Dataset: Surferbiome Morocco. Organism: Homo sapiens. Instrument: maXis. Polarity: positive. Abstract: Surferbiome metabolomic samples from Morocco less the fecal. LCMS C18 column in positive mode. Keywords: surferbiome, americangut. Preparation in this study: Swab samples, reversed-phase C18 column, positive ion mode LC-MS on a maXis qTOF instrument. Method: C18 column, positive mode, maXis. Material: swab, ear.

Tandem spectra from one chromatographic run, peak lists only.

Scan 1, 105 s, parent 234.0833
strong (>30%): 107.090 135.080 140.001 142.088 155.066 161.050 171.101 171.142 173.114 178.188 180.931 183.069 185.092 199.093 201.876 210.069 211.058 218.102 221.062 234.087
medium (5-30%): 145.058 160.994 179.797 180.830 180.977

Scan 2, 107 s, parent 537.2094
strong (>30%): 337.107 338.106
medium (5-30%): 76.065 93.955 183.106 192.035 195.066 203.186 209.154 223.102 225.114 227.096 248.067 291.006 299.156 307.213 326.086 337.180 339.104 339.213 375.134 484.162 485.550 520.252
weak (<5%): 203.109 233.081 283.185 287.055 315.124 320.347 328.178 338.160 341.112 348.104 404.102 429.132

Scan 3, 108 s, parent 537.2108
strong (>30%): 337.106
medium (5-30%): 136.076 185.080 188.151 209.076 217.064 224.100 225.111 225.144 228.089 269.137 281.105 291.046 338.112 353.085 365.147 375.989
weak (<5%): 133.071 173.085 188.108 190.150 190.962 223.097 224.128 227.744 243.058 257.038 301.164 319.188 327.250 334.743 337.056 368.774 401.086 466.777 509.109

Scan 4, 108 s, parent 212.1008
strong (>30%): 105.036 149.062
medium (5-30%): 100.039 105.059 106.035 111.084 123.047 133.105 150.069 155.112 165.091 193.121 194.095 195.125 195.142 196.122
weak (<5%): 99.052 127.079 140.047 145.821 151.078 153.092 154.089 155.077 155.980 161.007 166.140 172.960 175.115 177.054 184.122 185.005 193.014 193.102 209.070 209.111

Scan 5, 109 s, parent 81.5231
strong (>30%): 79.023 79.517

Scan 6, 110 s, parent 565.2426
strong (>30%): 227.855 251.128 325.125 337.109 353.081 365.138 563.712
medium (5-30%): 121.101 160.997 163.054 166.140 201.005 211.096 219.107 233.969 252.122 253.105 255.125 279.123 291.071 303.168 319.085 319.195 325.229 337.177 339.122 364.125 383.065 383.143 385.099 395.074 402.079 403.093 414.158 444.145 445.112

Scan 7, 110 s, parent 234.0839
strong (>30%): 79.868 96.092 117.073 147.002 159.003 171.039 187.093 192.035 193.089 194.090 196.095 197.017 199.062 202.043 217.047 234.085
medium (5-30%): 97.101 105.037 106.052 111.129 153.081 156.082 189.045 193.905 196.192 200.236 201.041 217.076 219.048

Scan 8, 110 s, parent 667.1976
strong (>30%): 205.032 211.030 220.062 259.117 268.085 277.041 285.143 287.140 291.074 306.083 330.021 351.132 351.220 353.081 354.083 354.128 355.077 364.110 367.101 416.122 417.124 422.067 428.079 451.142 467.131 487.058 506.172 506.328 507.107 526.104 527.231 576.202 578.241 592.128 599.187 665.317

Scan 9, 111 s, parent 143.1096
strong (>30%): 83.049 97.066 98.066 101.036 125.067 125.099 125.993 126.102 143.110
medium (5-30%): 97.104 113.963 125.024

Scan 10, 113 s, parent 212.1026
strong (>30%): 149.062
medium (5-30%): 99.047 105.036 106.038 107.088 117.101 125.100 127.077 131.093 135.097 139.086 143.035 143.997 145.046 150.066 151.105 155.075 170.036 179.107 195.104 195.139 198.829
weak (<5%): 125.997 150.812 153.106 163.039 168.080 176.100 177.131 186.093 193.086 194.123 195.129

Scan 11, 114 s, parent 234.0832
strong (>30%): 95.088 97.067 104.045 105.037 109.105 119.050 123.041 144.963 169.032 181.094 181.121 188.070 190.124 197.126 229.075 234.084
medium (5-30%): 111.084 157.091 167.107 168.044 171.114 179.104 181.022 189.934 201.106 211.047 215.124 217.034 219.128 231.942

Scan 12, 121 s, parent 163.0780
strong (>30%): 105.038 106.043 163.079
medium (5-30%): 105.021 108.127 109.103 116.082 129.093 135.050 145.020 145.051 151.037 151.057 152.934 157.024 161.108

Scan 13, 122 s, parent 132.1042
strong (>30%): 86.099 132.105
medium (5-30%): 87.103 113.067 115.080
weak (<5%): 100.896

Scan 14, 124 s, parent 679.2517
strong (>30%): 337.106 365.138
medium (5-30%): 338.112 366.140 367.142
weak (<5%): 150.071 161.100 185.083 203.056 260.174 274.110 297.139 299.142 300.020 315.131 335.132 339.118 342.023 344.232 349.192 360.108 364.960 365.191 366.237 376.692 397.150 407.056 415.084 416.117 420.072 424.095 514.118 533.218 536.242 641.349 677.198

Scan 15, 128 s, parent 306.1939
strong (>30%): 76.045 91.057 95.047 101.060 105.041 108.080 113.060 121.069 133.103 135.120 136.087 139.079 139.095 148.064 149.135 150.132 151.113 152.116 153.058 157.074 162.174 163.036 177.127 186.085 189.165 195.143 197.023 201.148 203.121 211.136 234.069 254.152 270.172 271.181 288.185 290.203

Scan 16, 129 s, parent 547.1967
strong (>30%): 337.109
medium (5-30%): 163.078 178.023 185.056 187.097 204.126 226.070 233.084 249.114 259.069 293.098 312.142 315.127 321.094 338.113 357.126 359.376 365.137 390.139
weak (<5%): 115.041 149.060 196.106 199.096 234.090 274.130 307.113 308.124 310.988 317.110 337.156 389.123 407.072 415.198 442.177 466.267 528.235

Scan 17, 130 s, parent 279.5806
strong (>30%): 98.980 110.978 117.073 127.044 143.004 149.023 156.019 181.054 185.083 187.046 192.049 206.103 214.151 215.063 218.108 219.820 221.082 237.111 243.159 243.753 244.156 259.066 260.068 263.089 268.070 269.082 277.079
medium (5-30%): 87.046 91.054 130.055 156.094 181.084 201.056 202.015 217.011 251.097

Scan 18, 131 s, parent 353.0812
strong (>30%): 85.067 97.027 101.066 102.064 127.042 127.080 139.044 142.055 143.119 149.058 163.081 170.062 170.086 177.089 180.066 182.091 194.093 202.108 204.145 219.019 244.079 246.105 253.016 259.050 267.058 283.019 301.144 325.068 333.262 333.298 335.163 336.186 337.251 344.122 351.166 353.078

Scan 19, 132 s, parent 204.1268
strong (>30%): 123.083 169.088 181.071 187.098
medium (5-30%): 97.066 105.035 120.080 122.904 132.083 139.081 141.098 143.071 143.185 151.078 170.091 180.066 185.097 185.116 186.892 188.104 191.048 199.071
weak (<5%): 156.952 196.886

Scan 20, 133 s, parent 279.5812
strong (>30%): 98.977 117.072 127.042 185.082 192.085 205.103 233.135 244.123 259.069 268.072
medium (5-30%): 105.071 111.087 123.120 129.867 140.990 154.064 154.101 169.061 169.091 171.069 172.020 187.046 191.080 198.095 201.061 202.048 203.027 218.092 223.059 232.063 237.123 243.124 259.094 263.096 267.077 269.082

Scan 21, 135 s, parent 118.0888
strong (>30%): 118.089
medium (5-30%): 82.850 93.038 93.167

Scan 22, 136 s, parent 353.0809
strong (>30%): 89.063 101.064 149.060 153.103 169.081 179.181 181.084 187.087 196.106 197.112 207.063 207.113 207.135 209.122 215.092 223.094 232.984 239.052 257.216 265.144 268.075 271.042 288.026 295.048 299.146 306.183 308.197 311.240 314.221 315.209 336.158 336.183 337.173 351.095 351.182 353.077

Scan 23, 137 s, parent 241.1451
strong (>30%): 84.045 86.101 105.036 106.042 111.022 111.082 113.060 120.086 125.100 132.106 136.117 139.079 140.051 143.107 147.079 149.094 152.050 152.114 153.091 165.092 165.132 169.135 178.129 181.052 181.124 185.016 189.132 190.065 193.053 195.113 197.130 198.053 205.124 207.103 207.139 241.141

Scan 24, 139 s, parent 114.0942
strong (>30%): 114.094
medium (5-30%): 85.096 97.064

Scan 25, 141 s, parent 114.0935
strong (>30%): 114.094
medium (5-30%): 85.070 95.088 97.067

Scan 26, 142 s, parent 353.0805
strong (>30%): 95.051 101.060 103.893 107.090 125.102 139.041 151.115 153.057 155.107 157.084 159.118 182.926 183.101 188.075 260.206 276.072 293.200 293.704 295.116 298.187 309.185 319.070 319.184 327.228 334.173 351.132 351.174 351.223 353.079
medium (5-30%): 106.078 110.071 136.076 168.044 193.127 292.122 336.225

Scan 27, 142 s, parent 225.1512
strong (>30%): 95.086 99.050 106.070 111.080 113.065 123.043 123.082 123.117 125.100 127.115 140.051 143.107 147.122 149.099 150.059 151.069 156.054 163.079 165.019 165.055 165.084 165.143 170.122 173.134 174.141 181.052 181.122 182.972 186.080 207.101 207.146 208.040 209.085 209.171 218.090 219.054

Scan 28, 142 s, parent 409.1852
strong (>30%): 407.204 409.187
medium (5-30%): 90.056 96.044 97.042 101.060 106.029 110.079 120.067 123.118 124.041 136.078 152.082 163.110 171.106 173.077 186.090 196.072 208.066 223.121 225.094 230.141 244.054 247.141 249.081 259.085 268.083 269.092 274.110 278.166 321.871 331.170 349.176 378.116 380.098 401.719

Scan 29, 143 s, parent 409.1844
strong (>30%): 409.186
medium (5-30%): 104.041 106.027 110.042 124.042 136.076 160.048 161.060 163.036 165.058 177.126 191.138 198.110 205.132 213.099 227.139 229.147 236.081 243.185 245.094 250.076 258.184 292.167 309.109 320.080 324.695 326.151 341.142 345.200 348.650 349.107 357.191 391.106 391.338 392.199 407.188

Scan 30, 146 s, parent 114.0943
strong (>30%): 114.094
medium (5-30%): 96.011 96.081 97.071

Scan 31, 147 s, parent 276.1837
strong (>30%): 83.053 87.973 88.042 91.057 95.095 101.080 105.072 114.052 121.064 127.077 141.056 149.062 153.099 155.095 159.106 192.063 202.085 203.118 204.094 205.104 205.157 207.104 211.142 233.135 240.164 241.149 242.154 246.111 257.105 258.168 259.123 259.156 260.091 261.135 261.156 274.176

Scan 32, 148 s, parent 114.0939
strong (>30%): 114.094
medium (5-30%): 85.030 97.068
weak (<5%): 95.001

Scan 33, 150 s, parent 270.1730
strong (>30%): 147.127 149.062 177.131 270.174
medium (5-30%): 76.037 85.079 88.040 97.066 110.073 112.092 122.070 133.025 142.098 150.139 154.146 164.058 174.091 175.113 178.066 178.137 191.075 195.169 201.055 203.144 221.048 223.008 225.112 225.228 230.072 233.123 233.230 237.118 250.084 251.078 259.095 259.133

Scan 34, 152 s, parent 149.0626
strong (>30%): 149.062
medium (5-30%): 105.036
weak (<5%): 91.061 99.004 106.035 107.053 108.057 110.869 113.020 137.049

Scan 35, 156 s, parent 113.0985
strong (>30%): 95.087 113.100
medium (5-30%): 79.053 93.073 95.010 96.091

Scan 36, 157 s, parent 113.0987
strong (>30%): 95.087 113.099

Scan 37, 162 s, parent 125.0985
strong (>30%): 102.031 107.085 125.098
medium (5-30%): 78.905 84.964 97.071 97.102

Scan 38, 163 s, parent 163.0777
strong (>30%): 105.036 163.079
medium (5-30%): 84.964 103.055 123.088 127.041 131.052 134.896 135.090 139.008 139.990 145.104 151.073

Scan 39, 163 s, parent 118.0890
strong (>30%): 118.088
medium (5-30%): 116.970 117.069

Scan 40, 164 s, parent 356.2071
strong (>30%): 354.192 356.208
medium (5-30%): 78.068 93.077 107.051 114.060 121.064 123.085 127.044 133.105 149.065 151.042 167.074 174.117 183.113 189.126 196.100 197.120 210.081 213.149 216.131 237.019 261.153 274.183 278.917 279.079 281.176 283.095 287.884 294.195 315.078 319.156 321.707 335.067 341.230 354.226
